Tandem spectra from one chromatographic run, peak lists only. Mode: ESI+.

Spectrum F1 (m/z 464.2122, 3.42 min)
70.020;7.96 | 86.056;18.31 | 110.035;13.60 | 136.045;12.85 | 159.060;8.51 | 175.062;8.45 | 176.966;11.45 | 183.121;9.86 | 194.976;21.01 | 358.132;29.71 | 407.669;100.00 | 408.167;37.72 | 408.671;14.82 | 464.208;21.31

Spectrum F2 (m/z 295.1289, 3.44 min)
84.999;2.63 | 91.015;4.73 | 98.937;7.98 | 103.017;9.12 | 112.999;13.53 | 116.951;2.77 | 120.046;100.00 | 121.050;6.65 | 130.033;15.98 | 131.039;4.17 | 148.045;2.92 | 194.975;3.21 | 205.077;3.51 | 222.106;17.47

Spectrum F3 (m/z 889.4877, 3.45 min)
217.112;12.73 | 229.133;35.62 | 230.138;5.74 | 235.125;8.17 | 245.110;11.74 | 263.120;7.79 | 286.161;15.04 | 360.181;7.66 | 383.220;100.00 | 384.223;22.30 | 530.292;7.79 | 627.351;37.87 | 628.355;17.42 | 889.488;12.67

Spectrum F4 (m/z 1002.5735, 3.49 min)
136.044;6.81 | 213.137;6.43 | 217.112;8.61 | 229.134;28.64 | 245.109;7.72 | 286.161;11.49 | 383.220;100.00 | 384.222;22.06 | 399.195;6.50 | 627.350;41.60 | 628.353;15.36 | 790.416;13.87 | 791.420;8.94 | 1002.573;25.56

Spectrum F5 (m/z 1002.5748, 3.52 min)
213.138;7.80 | 217.112;8.57 | 229.134;29.17 | 245.110;7.87 | 286.161;10.02 | 376.214;6.78 | 383.220;100.00 | 384.223;23.96 | 399.192;7.79 | 627.351;42.65 | 628.355;15.73 | 790.417;15.26 | 791.418;7.56 | 1002.574;22.14

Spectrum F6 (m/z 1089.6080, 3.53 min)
201.101;6.19 | 229.134;21.12 | 286.160;8.85 | 300.177;18.51 | 383.220;100.00 | 384.222;19.56 | 399.194;7.88 | 463.250;8.52 | 627.350;47.31 | 628.352;19.26 | 707.378;12.84 | 790.415;12.67 | 791.421;7.14 | 1089.606;28.98

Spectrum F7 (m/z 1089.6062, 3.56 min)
201.102;10.67 | 229.134;18.91 | 300.173;14.65 | 301.180;7.16 | 361.187;8.31 | 383.220;100.00 | 384.222;35.18 | 399.187;8.44 | 530.290;9.59 | 627.349;50.49 | 628.355;22.75 | 707.376;13.77 | 790.407;10.87 | 1089.609;37.01

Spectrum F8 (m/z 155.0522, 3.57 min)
63.953;33.08 | 70.020;26.83 | 72.894;26.83 | 78.979;100.00 | 82.023;18.86 | 90.909;13.38 | 98.022;9.97 | 99.053;5.21 | 100.906;4.96 | 103.977;5.02 | 127.052;7.66 | 150.938;10.49 | 155.051;26.05

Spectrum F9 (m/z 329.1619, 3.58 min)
98.937;37.70 | 110.035;22.58 | 119.050;19.47 | 131.054;19.13 | 137.028;34.81 | 161.031;28.59 | 176.962;30.03 | 213.067;18.92 | 233.077;18.09 | 235.093;21.89 | 249.107;24.79 | 251.088;22.66 | 293.138;19.47 | 329.162;100.00

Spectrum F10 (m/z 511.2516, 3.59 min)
70.021;3.94 | 86.055;2.44 | 130.032;16.94 | 195.062;4.61 | 211.118;2.33 | 227.097;100.00 | 228.101;11.74 | 229.102;2.71 | 229.135;6.96 | 255.094;76.76 | 256.098;11.58 | 257.100;2.05 | 283.092;15.76 | 284.091;3.39

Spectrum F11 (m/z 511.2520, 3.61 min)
112.052;10.46 | 120.046;9.31 | 129.068;12.84 | 130.032;12.13 | 136.046;11.17 | 169.109;9.82 | 195.066;23.62 | 227.096;100.00 | 228.100;22.08 | 229.136;9.11 | 255.094;82.52 | 256.099;22.85 | 283.096;12.65 | 335.139;10.46

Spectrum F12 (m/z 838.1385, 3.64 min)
226.099;11.74 | 245.094;100.00 | 246.098;14.78 | 340.149;21.25 | 342.167;12.59 | 453.239;16.67 | 455.265;13.79 | 583.322;38.82 | 584.327;14.05 | 635.349;9.99 | 638.355;10.46 | 653.363;14.05 | 654.367;7.75 | 827.431;13.02

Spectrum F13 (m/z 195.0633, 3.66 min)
83.019;8.92 | 98.021;2.93 | 109.004;4.17 | 110.035;28.05 | 123.009;16.37 | 125.038;3.08 | 138.034;100.00 | 139.037;7.29 | 150.939;2.25 | 154.043;3.58 | 195.064;24.18

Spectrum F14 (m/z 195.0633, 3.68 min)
69.001;2.83 | 83.019;8.96 | 98.021;2.65 | 109.004;6.37 | 110.035;23.41 | 111.022;2.16 | 123.009;18.79 | 125.036;3.30 | 138.035;100.00 | 139.037;6.87 | 150.938;2.10 | 154.044;2.87 | 195.063;24.50

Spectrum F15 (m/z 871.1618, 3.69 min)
199.084;13.07 | 227.081;29.79 | 229.097;11.86 | 340.149;12.38 | 342.171;11.77 | 344.170;100.00 | 345.173;17.31 | 453.239;15.41 | 455.259;15.60 | 583.322;42.92 | 584.323;18.09 | 638.351;15.11 | 653.364;23.68 | 654.362;10.35

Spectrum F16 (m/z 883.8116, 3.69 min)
70.020;21.73 | 173.102;37.79 | 226.099;88.28 | 227.081;36.74 | 230.093;32.32 | 340.149;100.00 | 344.170;99.32 | 345.175;20.81 | 425.243;25.46 | 453.238;85.74 | 635.356;20.04 | 816.770;22.18 | 817.109;35.21 | 817.438;24.46

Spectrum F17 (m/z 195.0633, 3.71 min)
69.001;2.60 | 70.020;2.10 | 83.019;10.13 | 109.003;7.40 | 110.035;37.23 | 123.008;20.31 | 138.034;100.00 | 139.038;7.07 | 154.043;4.69 | 195.063;26.71

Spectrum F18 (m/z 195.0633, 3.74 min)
69.000;2.60 | 83.019;8.46 | 98.021;2.95 | 109.003;5.79 | 110.035;33.20 | 111.018;2.09 | 123.009;18.43 | 138.035;100.00 | 139.038;7.78 | 154.043;3.79 | 195.063;18.81

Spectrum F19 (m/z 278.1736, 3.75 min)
91.013;14.62 | 98.937;100.00 | 105.033;26.10 | 116.951;42.94 | 134.964;20.09 | 155.057;16.78 | 176.963;16.05 | 191.059;42.33 | 192.066;18.76 | 194.975;38.16 | 204.069;17.68 | 205.077;17.92 | 218.087;22.30 | 233.111;36.13

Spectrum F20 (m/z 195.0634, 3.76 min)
70.021;2.64 | 83.019;8.20 | 98.022;2.50 | 109.004;6.41 | 110.035;31.64 | 111.019;2.44 | 111.038;2.46 | 123.008;17.32 | 132.926;2.00 | 138.035;100.00 | 139.036;8.12 | 154.044;5.00 | 195.063;22.99

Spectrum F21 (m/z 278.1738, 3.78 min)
91.016;17.36 | 98.937;100.00 | 105.032;24.89 | 116.951;35.62 | 117.034;21.39 | 134.964;30.64 | 176.963;39.92 | 191.062;40.94 | 194.976;31.64 | 203.062;15.27 | 205.077;19.92 | 212.989;18.36 | 218.087;21.39 | 233.113;31.01

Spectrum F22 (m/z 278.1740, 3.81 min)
91.015;45.36 | 105.033;54.93 | 117.035;58.01 | 155.056;37.65 | 178.051;28.00 | 179.059;37.43 | 191.061;100.00 | 192.065;22.75 | 203.062;36.94 | 204.069;33.33 | 205.077;49.27 | 218.087;62.89 | 233.111;67.48 | 278.174;28.98

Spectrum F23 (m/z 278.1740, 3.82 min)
91.015;46.78 | 105.033;60.60 | 117.035;67.82 | 155.056;41.72 | 178.051;31.71 | 179.059;35.35 | 191.061;100.00 | 192.067;29.25 | 203.062;33.11 | 204.069;33.94 | 205.078;54.69 | 218.087;72.36 | 233.112;64.65 | 278.174;28.32

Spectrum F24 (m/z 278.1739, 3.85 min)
91.014;51.66 | 105.033;57.32 | 117.035;68.90 | 129.037;24.01 | 155.056;38.96 | 178.051;29.47 | 179.059;36.40 | 191.060;100.00 | 192.067;28.32 | 203.062;36.72 | 204.070;35.21 | 205.078;50.68 | 218.087;71.29 | 233.112;56.05

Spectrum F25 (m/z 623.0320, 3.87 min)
289.927;8.85 | 331.942;14.52 | 351.950;10.95 | 393.961;25.22 | 413.969;18.99 | 415.965;16.50 | 455.981;20.34 | 457.978;7.25 | 475.989;24.15 | 477.984;39.67 | 540.004;100.00 | 541.005;10.53 | 558.014;32.36 | 623.032;93.54

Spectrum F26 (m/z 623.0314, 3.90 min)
269.920;6.69 | 289.928;9.14 | 331.942;15.60 | 351.948;12.69 | 393.961;28.78 | 413.968;16.78 | 415.964;15.33 | 455.982;25.27 | 475.989;25.91 | 477.984;40.30 | 540.003;100.00 | 541.005;11.96 | 558.014;34.34 | 623.032;97.84

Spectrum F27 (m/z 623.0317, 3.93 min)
289.928;8.54 | 331.942;12.55 | 351.948;9.45 | 393.961;25.38 | 413.970;14.66 | 415.966;13.70 | 455.982;22.31 | 457.977;7.73 | 475.991;21.82 | 477.985;34.76 | 540.004;100.00 | 541.006;10.27 | 558.015;33.09 | 623.032;85.33

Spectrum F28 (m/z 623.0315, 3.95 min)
183.124;9.49 | 273.118;13.08 | 331.941;15.06 | 351.949;9.68 | 393.962;24.57 | 413.969;15.99 | 415.964;14.25 | 455.982;21.19 | 475.989;19.78 | 477.985;35.54 | 540.003;100.00 | 541.004;9.36 | 558.014;31.22 | 623.032;96.24

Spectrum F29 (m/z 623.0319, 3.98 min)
289.928;9.76 | 331.942;13.93 | 351.948;9.71 | 393.961;25.26 | 413.969;18.59 | 415.965;14.72 | 455.981;19.91 | 457.976;6.60 | 475.988;23.15 | 477.985;40.80 | 540.003;97.91 | 541.006;11.42 | 558.015;32.20 | 623.031;100.00

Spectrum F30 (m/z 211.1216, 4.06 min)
70.021;45.04 | 72.000;11.84 | 86.055;15.76 | 98.022;35.62 | 114.055;21.68 | 138.097;39.62 | 153.036;11.51 | 154.044;78.12 | 167.033;19.76 | 169.048;91.26 | 183.122;15.01 | 185.047;15.93 | 193.051;100.00 | 211.119;42.29

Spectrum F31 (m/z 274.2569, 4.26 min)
88.035;17.08 | 98.937;16.66 | 102.057;5.92 | 106.049;6.98 | 116.947;5.14 | 138.034;16.48 | 152.976;3.63 | 172.002;3.99 | 195.064;18.77 | 196.062;5.18 | 197.104;11.33 | 204.072;3.72 | 256.246;19.37 | 274.257;100.00

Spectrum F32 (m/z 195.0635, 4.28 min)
83.019;8.85 | 109.004;4.62 | 110.035;27.08 | 111.020;3.64 | 123.009;17.66 | 138.034;100.00 | 139.037;8.66 | 150.938;2.15 | 154.043;3.20 | 195.063;25.44

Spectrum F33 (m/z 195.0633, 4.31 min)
83.019;7.48 | 98.022;2.33 | 109.003;4.76 | 110.035;28.17 | 123.009;16.04 | 138.034;100.00 | 139.038;6.25 | 154.045;2.80 | 195.064;21.63

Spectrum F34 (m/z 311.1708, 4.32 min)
98.937;11.80 | 111.007;13.90 | 116.951;6.64 | 152.916;9.60 | 153.025;30.05 | 163.084;6.82 | 170.928;7.71 | 172.924;6.73 | 181.022;6.64 | 181.095;7.31 | 191.082;17.54 | 209.094;100.00 | 210.098;12.70 | 237.093;7.81

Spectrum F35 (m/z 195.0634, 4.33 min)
69.000;2.64 | 70.021;2.31 | 83.019;11.31 | 98.021;2.09 | 109.003;4.75 | 110.035;25.27 | 111.019;2.03 | 123.009;18.26 | 138.034;100.00 | 139.037;6.90 | 195.063;25.95

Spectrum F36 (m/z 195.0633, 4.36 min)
69.001;2.02 | 70.021;2.14 | 81.003;2.29 | 83.019;7.64 | 98.021;2.96 | 109.003;4.63 | 110.035;28.39 | 111.019;2.15 | 111.037;2.23 | 123.009;17.26 | 138.035;100.00 | 139.037;7.04 | 154.043;2.91 | 195.063;24.00

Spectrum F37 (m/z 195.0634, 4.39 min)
69.001;2.68 | 83.019;9.94 | 109.003;5.79 | 110.035;29.10 | 111.019;2.48 | 111.038;2.56 | 123.009;16.42 | 138.035;100.00 | 139.037;7.40 | 154.044;3.14 | 195.063;22.34

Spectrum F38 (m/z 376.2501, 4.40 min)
125.038;4.57 | 126.021;4.68 | 208.121;7.07 | 209.106;25.63 | 210.107;3.14 | 218.107;11.42 | 219.092;2.72 | 275.159;16.88 | 292.187;35.67 | 293.172;17.86 | 302.172;41.26 | 303.174;5.20 | 358.238;2.86 | 376.249;100.00

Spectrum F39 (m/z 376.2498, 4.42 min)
126.022;3.93 | 191.095;2.50 | 208.122;6.21 | 209.106;29.88 | 210.109;4.54 | 218.107;11.51 | 219.093;3.49 | 275.158;17.96 | 292.187;30.59 | 293.172;16.89 | 302.171;41.63 | 303.176;7.53 | 358.240;3.58 | 376.250;100.00

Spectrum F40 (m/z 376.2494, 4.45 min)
130.969;5.03 | 148.983;6.75 | 209.107;11.66 | 234.939;5.52 | 251.056;5.03 | 274.958;6.69 | 275.161;5.40 | 292.187;24.05 | 292.969;14.36 | 293.169;13.62 | 294.172;5.40 | 302.171;18.29 | 303.173;6.87 | 376.250;100.00

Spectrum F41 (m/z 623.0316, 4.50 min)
289.927;7.69 | 331.941;13.43 | 351.949;10.01 | 393.962;22.95 | 413.969;15.71 | 415.964;15.05 | 455.982;19.31 | 457.976;6.65 | 475.989;23.11 | 477.984;41.09 | 540.003;100.00 | 541.005;10.08 | 558.014;34.95 | 623.031;95.81

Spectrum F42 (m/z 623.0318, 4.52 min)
289.928;7.37 | 331.942;13.01 | 351.949;8.44 | 393.961;24.84 | 413.969;16.78 | 415.965;15.94 | 455.980;19.73 | 457.977;6.85 | 475.988;23.95 | 477.984;40.88 | 540.003;100.00 | 541.007;11.13 | 558.014;31.15 | 623.031;91.51

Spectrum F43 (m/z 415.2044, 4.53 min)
91.016;10.84 | 107.049;8.78 | 110.036;4.89 | 119.051;100.00 | 120.055;6.23 | 130.968;8.68 | 135.047;11.46 | 136.943;3.69 | 209.060;3.69 | 210.202;4.13 | 256.941;4.41 | 259.103;5.28 | 335.179;3.69 | 371.207;4.94

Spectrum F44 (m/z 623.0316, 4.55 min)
289.928;8.72 | 331.942;15.02 | 351.950;9.51 | 393.961;24.87 | 413.969;16.53 | 415.965;12.79 | 455.981;22.59 | 457.977;6.29 | 475.988;23.71 | 477.984;37.91 | 540.003;100.00 | 541.008;8.77 | 558.014;35.23 | 623.032;88.31

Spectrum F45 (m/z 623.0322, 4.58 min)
289.928;7.32 | 331.942;13.13 | 351.949;9.42 | 393.961;25.21 | 413.970;16.62 | 415.965;13.14 | 455.982;21.32 | 457.978;6.11 | 475.989;25.17 | 477.984;38.54 | 540.003;98.16 | 541.005;11.01 | 558.016;31.27 | 623.032;100.00

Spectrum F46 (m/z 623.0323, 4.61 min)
289.928;7.27 | 331.942;15.16 | 351.949;8.56 | 353.945;5.87 | 393.963;25.86 | 413.969;14.80 | 415.965;14.46 | 455.981;23.03 | 475.989;22.35 | 477.984;37.21 | 540.004;100.00 | 541.004;9.42 | 558.014;34.89 | 623.032;94.93

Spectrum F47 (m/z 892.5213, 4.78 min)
317.192;3.86 | 373.214;4.38 | 745.455;17.74 | 746.460;5.30 | 892.519;100.00

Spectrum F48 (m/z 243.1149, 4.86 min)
98.937;100.00 | 99.941;4.01 | 116.951;43.70 | 120.047;16.44 | 134.964;32.67 | 152.978;10.82 | 154.043;10.14

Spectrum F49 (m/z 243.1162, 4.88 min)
70.020;8.24 | 98.022;5.77 | 98.937;100.00 | 102.931;9.70 | 110.038;4.37 | 116.951;61.33 | 120.046;17.32 | 120.945;6.11 | 124.053;4.32 | 134.965;25.51 | 152.978;9.58 | 154.045;19.73 | 170.029;4.76 | 243.113;6.11

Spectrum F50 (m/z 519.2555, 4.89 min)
155.052;6.09 | 170.930;5.43 | 195.063;13.65 | 228.963;5.43 | 247.043;6.66 | 345.115;10.61 | 364.176;6.74 | 519.259;100.00

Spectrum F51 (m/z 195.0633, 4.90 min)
69.000;2.04 | 83.019;8.84 | 98.023;3.44 | 109.004;3.91 | 110.035;30.66 | 111.019;2.25 | 123.009;20.83 | 138.035;100.00 | 139.038;9.20 | 154.043;2.73 | 195.063;25.78

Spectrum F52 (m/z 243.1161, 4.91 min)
98.938;100.00 | 102.929;4.96 | 103.017;8.38 | 116.951;25.90 | 120.047;14.51 | 134.964;25.73 | 152.959;5.13 | 152.979;13.33 | 154.044;19.41

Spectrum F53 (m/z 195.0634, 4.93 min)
83.019;10.82 | 109.004;5.87 | 110.035;23.86 | 123.009;14.06 | 138.034;100.00 | 139.037;7.29 | 154.044;2.48 | 195.063;19.41

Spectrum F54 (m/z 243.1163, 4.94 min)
98.938;100.00 | 116.950;38.23 | 120.047;14.28 | 124.054;8.75 | 134.965;21.00 | 139.967;6.52 | 152.977;5.05 | 154.045;15.27

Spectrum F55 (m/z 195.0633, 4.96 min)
83.019;6.72 | 109.003;4.75 | 110.035;28.20 | 123.008;15.88 | 138.035;100.00 | 139.039;7.07 | 154.043;2.72 | 195.063;22.52

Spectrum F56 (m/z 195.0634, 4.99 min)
83.019;9.84 | 109.004;4.41 | 110.035;25.17 | 123.009;17.09 | 138.034;100.00 | 139.037;7.18 | 154.043;2.15 | 195.064;20.23

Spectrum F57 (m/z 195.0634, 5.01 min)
69.000;3.43 | 70.021;2.36 | 83.019;8.69 | 109.003;7.10 | 110.035;36.16 | 111.021;2.36 | 123.009;18.98 | 138.034;100.00 | 139.037;8.73 | 154.043;2.46 | 195.063;25.22

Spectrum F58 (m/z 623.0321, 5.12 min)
289.927;9.54 | 331.942;14.69 | 351.949;9.91 | 393.962;29.60 | 413.969;15.83 | 415.965;14.38 | 455.980;23.31 | 457.977;8.00 | 475.989;25.00 | 477.985;41.73 | 540.003;100.00 | 541.009;12.13 | 558.014;33.38 | 623.031;99.56

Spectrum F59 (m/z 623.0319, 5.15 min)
269.920;6.47 | 289.928;7.21 | 331.942;15.13 | 351.950;10.24 | 393.961;25.12 | 413.970;14.99 | 415.964;17.62 | 455.982;22.08 | 475.989;24.43 | 477.984;39.34 | 540.003;100.00 | 541.006;11.62 | 558.014;36.29 | 623.031;87.34

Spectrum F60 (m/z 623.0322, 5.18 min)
289.928;5.97 | 331.940;13.81 | 351.948;11.59 | 393.961;24.69 | 413.968;14.90 | 415.964;14.98 | 455.981;21.80 | 457.978;7.48 | 475.989;24.06 | 477.984;36.97 | 540.003;100.00 | 541.005;10.34 | 558.016;33.87 | 623.031;91.03

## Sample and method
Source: Paenibacillus
Acquired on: impact HD
Sample: material: bacterial culture extract; medium: BHI; treatment: coffee extract; time: 96 h
Data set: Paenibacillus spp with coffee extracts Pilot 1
